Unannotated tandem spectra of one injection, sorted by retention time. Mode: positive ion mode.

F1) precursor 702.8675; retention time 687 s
<peaks>
(90.9786 2)
(158.9623 19)
(200.9597 3)
(226.9518 100)
(227.0898 2)
(227.9546 5)
(228.9483 3)
(255.1151 2)
(268.0763 2)
(281.9332 2)
(293.0479 2)
(294.9389 14)
(303.0733 2)
(345.1497 3)
(352.8979 3)
(362.9261 32)
(363.9255 2)
(430.9156 17)
(431.9319 4)
(432.9287 4)
(433.2358 2)
(435.1350 2)
(492.2722 2)
(498.9052 5)
(566.8575 2)
(634.8656 3)
(683.0089 3)
(701.2655 2)
</peaks>

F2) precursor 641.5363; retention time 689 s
<peaks>
(129.9889 15)
(158.9691 10)
(159.9643 12)
(197.9776 13)
(200.9561 11)
(218.9204 10)
(226.9501 30)
(229.0013 11)
(236.9965 11)
(240.9714 9)
(242.9231 18)
(243.0240 11)
(243.9432 19)
(265.9497 10)
(265.9724 12)
(301.9140 13)
(304.9736 9)
(336.9286 10)
(345.8861 13)
(362.9238 9)
(373.3637 11)
(375.9870 12)
(400.2254 11)
(420.8737 10)
(433.3645 9)
(447.8997 10)
(606.8774 12)
(641.5316 100)
</peaks>

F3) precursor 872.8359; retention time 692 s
<peaks>
(129.9892 11)
(140.9622 17)
(158.9672 13)
(200.9519 11)
(226.9521 100)
(227.9551 11)
(258.9543 11)
(265.9569 23)
(362.9183 22)
(362.9475 14)
(363.9305 11)
(364.9373 11)
(422.8713 14)
(430.9148 29)
(463.8754 10)
(469.9128 13)
(474.9414 12)
(498.9053 25)
(499.8955 15)
(500.9008 13)
(566.8969 16)
(634.8774 35)
(638.9032 11)
(651.9119 12)
(703.8368 17)
(770.8427 19)
(838.8324 11)
(845.9003 14)
</peaks>

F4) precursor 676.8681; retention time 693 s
<peaks>
(191.0752 17)
(200.9537 18)
(226.9520 42)
(243.9439 17)
(265.9601 34)
(288.9884 15)
(294.9506 16)
(336.9314 83)
(362.9190 16)
(364.9677 18)
(393.2893 18)
(401.9388 58)
(402.9743 15)
(404.9174 69)
(413.2625 18)
(430.9217 15)
(439.8695 28)
(446.8985 16)
(457.4384 16)
(472.8998 100)
(474.9197 16)
(477.9670 14)
(502.8881 19)
(515.8912 17)
(539.4100 22)
(566.9020 18)
(589.1886 15)
(642.9136 20)
</peaks>

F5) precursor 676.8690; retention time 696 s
<peaks>
(106.9530 14)
(200.9550 22)
(226.9519 100)
(227.9474 13)
(231.1353 13)
(242.9214 16)
(243.9385 17)
(249.1175 13)
(265.9625 27)
(294.9457 30)
(326.6624 13)
(336.9323 56)
(337.9226 17)
(362.9325 25)
(378.8942 13)
(379.9059 13)
(385.0903 13)
(401.9402 24)
(404.9131 32)
(430.9020 13)
(446.8785 13)
(450.9814 14)
(469.9432 14)
(472.9070 40)
(498.9140 17)
(517.8937 13)
(540.8788 24)
(674.4177 13)
</peaks>

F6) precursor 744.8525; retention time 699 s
<peaks>
(200.9902 16)
(226.9881 100)
(241.0166 14)
(242.9609 15)
(266.0111 22)
(267.0044 15)
(271.0610 17)
(294.9818 14)
(336.9843 15)
(362.9883 24)
(385.2975 13)
(401.9967 14)
(404.9788 22)
(430.9867 15)
(465.2963 13)
(470.0076 19)
(472.9702 21)
(474.9699 14)
(475.0208 32)
(475.1146 12)
(500.9927 15)
(540.9687 31)
(566.9739 16)
(608.9823 33)
(634.9561 13)
(637.9739 13)
(648.8939 14)
(742.0043 12)
</peaks>

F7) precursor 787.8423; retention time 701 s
<peaks>
(120.0007 9)
(158.9665 10)
(215.1032 9)
(226.9503 100)
(227.9483 11)
(242.9201 8)
(243.9448 11)
(265.9552 14)
(266.9599 8)
(294.9425 9)
(310.9049 10)
(311.9291 17)
(362.9289 32)
(379.9161 19)
(430.9184 9)
(447.9081 21)
(447.9438 10)
(448.9215 9)
(472.8972 10)
(598.8599 9)
(600.8326 9)
(603.0151 10)
(634.8632 9)
(649.3260 8)
(672.1923 8)
(733.8360 9)
(745.8586 11)
(783.6765 11)
</peaks>

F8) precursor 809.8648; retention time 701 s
<peaks>
(158.9631 23)
(200.9559 29)
(226.9520 100)
(243.9400 14)
(265.9623 29)
(294.9400 17)
(336.9238 18)
(354.9122 14)
(362.9297 34)
(368.1863 13)
(401.9333 13)
(404.9053 19)
(404.9891 14)
(430.9096 16)
(430.9220 16)
(431.9114 13)
(433.2276 15)
(463.2954 15)
(472.9027 36)
(473.8974 14)
(498.9096 20)
(538.9601 14)
(540.8699 15)
(540.9111 16)
(566.9050 15)
(720.7993 14)
(739.1126 15)
(807.5218 13)
</peaks>

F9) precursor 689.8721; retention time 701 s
<peaks>
(158.9644 18)
(216.9286 14)
(226.9497 100)
(244.9637 15)
(249.1616 17)
(265.9594 36)
(284.9118 13)
(294.9402 13)
(336.9184 15)
(352.8896 13)
(353.9156 14)
(362.9288 52)
(420.8814 30)
(430.9086 51)
(431.9072 15)
(469.9143 13)
(472.9023 16)
(485.1973 14)
(498.9491 15)
(540.8911 29)
(556.8765 13)
(566.8834 16)
(566.9193 13)
(570.8740 14)
(573.3104 13)
(605.8823 15)
(676.8688 37)
(686.4180 15)
</peaks>

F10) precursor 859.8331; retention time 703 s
<peaks>
(96.9211 18)
(226.9514 100)
(268.9502 12)
(270.9710 14)
(294.9758 12)
(323.1683 15)
(354.8970 12)
(362.9187 22)
(363.9178 12)
(393.2997 12)
(430.9052 13)
(447.8982 13)
(471.2273 12)
(498.9132 12)
(583.8666 30)
(635.8761 15)
(651.8615 13)
(658.8434 14)
(661.2312 13)
(673.8853 13)
(706.8363 13)
(720.9324 17)
(741.8524 16)
(744.8801 17)
(771.8487 12)
(791.5813 17)
(812.8204 13)
(813.8506 12)
</peaks>

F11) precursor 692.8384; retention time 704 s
<peaks>
(139.1453 11)
(158.9888 27)
(177.0083 12)
(200.9857 23)
(216.9577 19)
(218.9587 26)
(226.9913 100)
(243.9865 11)
(271.0089 11)
(294.9889 12)
(298.9622 11)
(299.2273 18)
(336.9759 13)
(337.0023 17)
(351.0779 12)
(352.9611 32)
(354.9461 11)
(362.9959 28)
(363.9907 11)
(407.2821 11)
(416.1220 14)
(417.9999 11)
(430.9829 12)
(432.9926 12)
(434.9579 15)
(489.1658 13)
(624.9671 13)
(627.5693 12)
</peaks>

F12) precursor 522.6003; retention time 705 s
<peaks>
(108.0009 37)
(159.0172 93)
(201.0165 36)
(202.0224 37)
(227.0283 31)
(252.8409 40)
(263.2093 49)
(271.0690 26)
(276.2782 35)
(299.0169 39)
(301.3032 43)
(310.2692 32)
(337.0301 36)
(342.9763 34)
(373.1040 41)
(385.2937 42)
(386.3102 18)
(393.0487 30)
(401.8102 21)
(409.2777 29)
(445.5017 35)
(455.3826 27)
(518.2752 31)
(520.4934 100)
(520.7542 42)
(520.7977 24)
</peaks>

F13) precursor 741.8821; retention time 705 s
<peaks>
(108.0009 24)
(159.0169 58)
(201.0200 55)
(227.0249 100)
(265.9126 17)
(266.0486 32)
(295.0410 24)
(337.0324 60)
(338.0289 16)
(363.0486 33)
(364.0590 20)
(381.4315 16)
(402.0795 31)
(405.0436 42)
(429.3377 19)
(431.0503 31)
(431.3517 18)
(433.3707 31)
(434.0730 19)
(447.0233 17)
(455.3614 21)
(495.6043 19)
(499.0659 21)
(505.0116 19)
(515.0560 26)
(590.6642 22)
(652.1097 18)
(739.8994 17)
</peaks>

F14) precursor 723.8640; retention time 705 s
<peaks>
(130.0287 18)
(159.0149 18)
(201.0278 22)
(227.0256 100)
(271.0604 18)
(287.2163 15)
(363.0470 27)
(365.0547 24)
(380.0411 18)
(402.0656 15)
(405.0765 18)
(431.0526 36)
(432.0541 20)
(448.0387 16)
(449.0504 16)
(453.9646 16)
(470.0665 18)
(481.0500 16)
(573.3823 19)
(635.0929 27)
(657.7249 19)
(678.0795 21)
(685.5481 16)
(685.6577 61)
(686.6552 23)
(703.0782 21)
(720.8410 18)
(721.7017 24)
</peaks>

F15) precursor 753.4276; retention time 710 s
<peaks>
(129.9800 5)
(158.9635 11)
(175.9537 5)
(226.9526 17)
(284.9056 5)
(336.9368 5)
(362.9255 11)
(363.1713 5)
(394.8613 5)
(404.9059 5)
(459.9228 5)
(466.2096 5)
(469.9253 7)
(472.9111 5)
(492.8545 5)
(498.8960 5)
(537.9268 5)
(669.2044 5)
(681.7160 5)
(685.4351 100)
(686.4335 36)
(687.3082 7)
(687.4440 14)
(709.3887 7)
(711.3802 7)
(712.3918 5)
(713.3559 5)
(739.4659 5)
</peaks>

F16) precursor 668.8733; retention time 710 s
<peaks>
(158.9717 11)
(200.9573 13)
(226.9516 100)
(242.9220 11)
(255.9810 11)
(270.9750 14)
(294.9392 44)
(299.0133 11)
(362.9270 60)
(363.9328 11)
(401.9399 12)
(404.9659 19)
(430.9161 56)
(431.9171 12)
(432.9262 12)
(435.9003 10)
(464.8269 11)
(465.2175 13)
(498.9037 15)
(515.5066 10)
(554.3672 13)
(566.8845 33)
(567.8970 16)
(609.4075 11)
(634.8753 19)
(653.6299 11)
(665.4631 11)
(667.3009 13)
</peaks>

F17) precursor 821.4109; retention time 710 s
<peaks>
(158.9646 12)
(160.1357 11)
(226.9529 37)
(265.9614 10)
(292.9736 11)
(348.0107 9)
(362.9258 12)
(363.9302 8)
(416.9356 12)
(430.9126 18)
(431.9260 10)
(433.9371 9)
(469.9081 11)
(498.9032 14)
(540.8988 9)
(566.8916 8)
(605.9106 11)
(608.8793 11)
(666.7972 8)
(668.1545 8)
(669.1735 11)
(685.4298 100)
(685.6031 12)
(686.4297 26)
(687.4716 15)
(741.8707 10)
(753.4670 9)
(774.8782 8)
</peaks>

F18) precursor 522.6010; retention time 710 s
<peaks>
(135.0011 7)
(158.9643 10)
(200.9503 13)
(205.0889 9)
(224.9779 9)
(226.9434 5)
(237.1042 3)
(247.9228 8)
(249.9104 5)
(252.9746 7)
(264.2069 6)
(273.0856 9)
(284.2912 6)
(301.1508 9)
(359.1584 7)
(362.9324 8)
(366.9013 7)
(387.1757 6)
(445.2573 5)
(453.1786 5)
(455.2315 6)
(456.2086 4)
(462.3160 4)
(519.3364 8)
(520.5917 7)
(520.6343 9)
(522.5981 100)
</peaks>

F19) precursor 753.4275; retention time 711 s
<peaks>
(158.9655 14)
(225.9707 7)
(226.9533 14)
(227.9630 9)
(265.9689 17)
(333.9565 7)
(362.9185 14)
(362.9691 9)
(363.9312 9)
(401.9334 20)
(404.9350 7)
(420.8756 7)
(430.9159 8)
(437.1989 8)
(469.9612 9)
(472.9038 8)
(536.9410 7)
(549.1238 8)
(605.9196 8)
(607.3705 8)
(634.8938 7)
(685.4365 100)
(686.4360 48)
(692.2966 8)
(709.3633 8)
(710.4031 12)
(711.3864 12)
(715.4165 8)
</peaks>

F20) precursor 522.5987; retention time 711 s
<peaks>
(129.9849 12)
(158.9627 8)
(163.0785 6)
(164.9340 8)
(196.1263 7)
(200.9536 10)
(204.0419 9)
(226.9528 14)
(230.9308 7)
(250.9252 5)
(251.1175 5)
(270.3210 6)
(298.9109 5)
(319.1649 10)
(321.2411 7)
(336.9265 6)
(343.1836 8)
(360.8625 7)
(361.2406 8)
(452.3246 9)
(459.3012 3)
(467.4062 4)
(486.2967 7)
(516.6790 5)
(520.2544 6)
(520.4451 5)
(520.5767 6)
(522.5987 100)
</peaks>

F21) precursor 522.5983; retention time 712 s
<peaks>
(122.9511 5)
(158.9662 15)
(181.9519 3)
(200.9527 5)
(203.1131 6)
(205.0749 7)
(220.0975 5)
(226.9529 6)
(233.1131 4)
(270.3192 9)
(275.0958 7)
(286.2143 4)
(288.0995 4)
(348.9809 3)
(385.1884 5)
(406.8831 4)
(407.7556 2)
(417.8958 2)
(461.2817 4)
(483.3382 5)
(516.8366 2)
(519.2600 6)
(520.2673 5)
(520.3325 6)
(520.5760 4)
(520.9166 2)
(522.5981 100)
</peaks>

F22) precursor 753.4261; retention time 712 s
<peaks>
(129.9893 19)
(132.9948 14)
(200.9513 18)
(226.9511 37)
(242.9224 14)
(265.9644 14)
(294.9428 15)
(298.9149 16)
(303.1888 15)
(336.9365 19)
(362.9253 23)
(366.9400 14)
(414.8744 15)
(423.8936 16)
(430.9064 15)
(431.9253 15)
(434.8835 21)
(532.8392 16)
(569.9105 17)
(685.4332 100)
(686.4376 43)
(686.6415 15)
(687.4468 20)
(709.3719 24)
(709.4205 21)
(709.5403 21)
(710.3924 24)
(751.4318 15)
</peaks>

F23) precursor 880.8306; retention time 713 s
<peaks>
(217.1050 100)
(217.1432 21)
(218.1111 15)
(226.9557 77)
(242.9314 15)
(265.9677 21)
(268.9514 17)
(294.9463 21)
(336.9370 15)
(362.9315 30)
(401.9319 17)
(430.9115 26)
(431.9253 16)
(432.9268 19)
(438.8560 15)
(446.8930 31)
(469.9174 14)
(472.9121 23)
(498.8923 16)
(537.9197 14)
(540.8854 16)
(608.8749 37)
(611.9001 14)
(678.9071 16)
(685.4645 14)
(704.8618 17)
(741.4599 20)
(838.8192 21)
</peaks>

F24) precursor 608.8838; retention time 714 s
<peaks>
(129.9874 21)
(146.9863 15)
(158.9631 30)
(174.9464 18)
(197.0825 16)
(197.9748 25)
(200.9546 100)
(226.9502 85)
(240.1379 15)
(242.9177 16)
(265.9572 43)
(270.9769 31)
(280.3016 18)
(314.1382 18)
(325.1572 16)
(334.9478 22)
(336.9281 34)
(337.0344 15)
(339.9453 17)
(363.9370 21)
(371.1442 15)
(379.9249 20)
(447.9243 16)
(448.8851 17)
(448.9242 16)
(508.1397 18)
(533.3060 17)
(606.8919 14)
</peaks>

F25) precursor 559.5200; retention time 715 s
<peaks>
(156.9325 4)
(158.9622 4)
(163.8049 3)
(176.9732 4)
(200.9506 4)
(208.9534 4)
(216.9253 12)
(217.9372 5)
(218.9170 8)
(226.9480 14)
(227.9511 5)
(228.9553 5)
(230.9259 3)
(276.9356 5)
(289.1660 3)
(295.1973 4)
(308.1519 4)
(352.8877 4)
(357.1341 3)
(366.8956 3)
(390.2774 4)
(427.7675 5)
(434.7437 3)
(453.5534 5)
(488.8459 3)
(524.3436 6)
(543.3565 3)
(559.5148 100)
</peaks>

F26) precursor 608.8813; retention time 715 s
<peaks>
(127.1496 16)
(129.9870 18)
(135.0097 13)
(158.9608 10)
(174.9511 14)
(200.9525 100)
(201.9562 18)
(226.9513 28)
(237.2163 13)
(243.9361 14)
(244.9816 16)
(265.9627 41)
(266.9558 14)
(268.9561 12)
(270.9724 12)
(298.9223 15)
(336.9245 19)
(337.9236 12)
(362.9366 14)
(378.9125 13)
(381.1278 14)
(404.9197 12)
(433.3423 15)
(447.8908 12)
(519.9370 18)
(532.8403 10)
(541.4515 10)
(606.6840 11)
</peaks>

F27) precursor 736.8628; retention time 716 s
<peaks>
(135.0000 16)
(158.9633 32)
(168.9511 17)
(226.9516 100)
(227.9577 22)
(255.9726 14)
(294.9327 48)
(313.2658 15)
(336.9300 21)
(362.9238 82)
(363.9258 17)
(430.9121 65)
(465.2566 15)
(469.9286 15)
(485.0151 14)
(490.8398 14)
(498.8947 83)
(530.8972 14)
(566.8829 35)
(597.8860 16)
(598.8159 15)
(629.5901 13)
(634.8759 38)
(635.8726 19)
(643.0944 15)
(666.8431 17)
(702.8518 21)
(711.0928 15)
</peaks>

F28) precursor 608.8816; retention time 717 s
<peaks>
(129.9849 11)
(144.9991 9)
(158.9638 26)
(163.0767 12)
(174.9374 9)
(197.9748 14)
(198.9576 12)
(200.9513 100)
(201.9584 11)
(202.9532 24)
(226.9506 11)
(227.9530 9)
(242.9200 22)
(243.9385 9)
(244.9466 9)
(265.9600 33)
(268.9355 17)
(270.9762 24)
(294.1373 14)
(294.9387 13)
(336.9238 31)
(340.0129 11)
(362.9285 9)
(366.9021 11)
(378.9089 10)
(430.9167 11)
(431.9128 9)
(446.9012 12)
</peaks>

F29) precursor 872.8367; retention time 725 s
<peaks>
(159.0170 18)
(227.0235 100)
(228.0258 20)
(295.0253 9)
(295.0493 15)
(363.0453 17)
(363.1077 12)
(369.3470 9)
(402.0760 11)
(431.0496 52)
(432.0497 9)
(483.1226 11)
(499.0442 19)
(599.0245 11)
(601.0968 11)
(610.0658 12)
(627.0598 12)
(635.0634 24)
(636.0748 12)
(643.3382 9)
(667.0466 21)
(667.2134 9)
(703.1041 15)
(704.8244 9)
(736.0823 11)
(771.1018 20)
(869.0275 10)
(869.0791 10)
</peaks>

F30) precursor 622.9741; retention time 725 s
<peaks>
(136.0565 19)
(159.0152 14)
(198.0405 14)
(201.0208 31)
(227.0245 100)
(228.0298 14)
(243.0174 17)
(249.2408 20)
(256.0619 15)
(261.1995 17)
(266.0490 13)
(282.0273 16)
(336.0533 14)
(337.0343 20)
(353.0086 25)
(363.0413 36)
(367.0249 22)
(402.0623 15)
(405.0377 15)
(409.2975 15)
(421.0104 14)
(431.0501 34)
(470.0709 15)
(473.0432 15)
(534.6486 15)
(538.0795 14)
(541.0917 20)
(606.0867 18)
</peaks>

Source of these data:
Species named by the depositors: Scleractinia
Instrument: maXis
Preparation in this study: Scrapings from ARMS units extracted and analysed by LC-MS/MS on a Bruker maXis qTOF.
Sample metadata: material: ARMS unit scrapings; setting: coral reef with pH gradient, Papua New Guinea; method: maXis qTOF LC-MS
Dataset: Papua New Guinea pH gradient ARMS
